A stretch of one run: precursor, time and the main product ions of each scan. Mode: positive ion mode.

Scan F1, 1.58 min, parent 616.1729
262.078;3|304.025;6|422.335;5|475.215;4|498.147;2|513.188;26|534.306;6|557.165;23|616.172;100

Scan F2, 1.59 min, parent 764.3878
104.108;2|184.073;8|516.324;1|552.353;3|570.356;100|764.386;16

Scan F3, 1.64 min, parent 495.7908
125.001;5|184.073;99|258.109;4|313.278;16|419.254;2|476.821;5|478.332;100

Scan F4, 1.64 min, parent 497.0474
60.084;2|86.099;6|104.109;23|125.000;11|166.063;3|184.074;100|185.076;4|258.108;4|313.276;8|419.258;3|478.331;43|479.335;12|494.772;5

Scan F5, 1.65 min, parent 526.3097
86.099;7|104.107;24|184.072;7|203.006;34|262.084;9|338.934;20|526.305;100

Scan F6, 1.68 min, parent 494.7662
184.073;100|210.968;36|431.188;77|450.202;52|464.263;79|473.270;80|478.328;81

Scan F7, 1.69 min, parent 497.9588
60.088;3|86.097;5|104.110;22|105.113;7|125.001;12|166.063;2|184.052;2|184.074;100|185.077;35|258.114;3|314.280;9|420.259;3|479.332;53|480.338;10|495.766;3|496.323;4|496.345;3

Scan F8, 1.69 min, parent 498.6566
86.099;6|87.103;2|104.109;29|105.112;12|106.114;3|125.001;8|184.074;100|185.078;50|186.079;37|314.276;2|315.282;7|421.262;3|478.329;2|480.335;58|496.775;8

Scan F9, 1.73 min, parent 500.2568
59.063;5|86.103;9|104.106;17|106.112;9|184.074;9|184.089;14|185.075;43|186.081;23|187.076;5|317.280;9|439.196;7|440.166;17|457.148;11|458.162;100|458.192;11|482.237;15|482.336;22|500.259;7

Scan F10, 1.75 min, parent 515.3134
86.099;2|104.108;13|162.948;3|184.074;1|236.982;1|240.098;2|313.275;4|316.951;1|419.188;2|419.260;1|431.187;3|475.215;3|476.769;1|478.261;3|478.331;15|485.777;7|513.692;2|515.314;100

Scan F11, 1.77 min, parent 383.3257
131.105;2|170.152;8|281.179;11|327.070;6|342.211;12|383.330;100

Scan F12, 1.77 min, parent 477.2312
82.992;1|83.053;2|117.011;5|135.022;2|147.020;6|159.020;2|165.032;12|183.042;30|215.086;3|228.274;1|229.003;59|271.049;1|361.098;2|379.107;13|417.158;6|435.170;100

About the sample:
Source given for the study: Homo sapiens/Rattus norvegicus
Study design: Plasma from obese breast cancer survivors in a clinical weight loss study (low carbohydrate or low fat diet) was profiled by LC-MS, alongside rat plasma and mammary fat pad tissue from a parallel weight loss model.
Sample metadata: method: QTOF positive mode
Title: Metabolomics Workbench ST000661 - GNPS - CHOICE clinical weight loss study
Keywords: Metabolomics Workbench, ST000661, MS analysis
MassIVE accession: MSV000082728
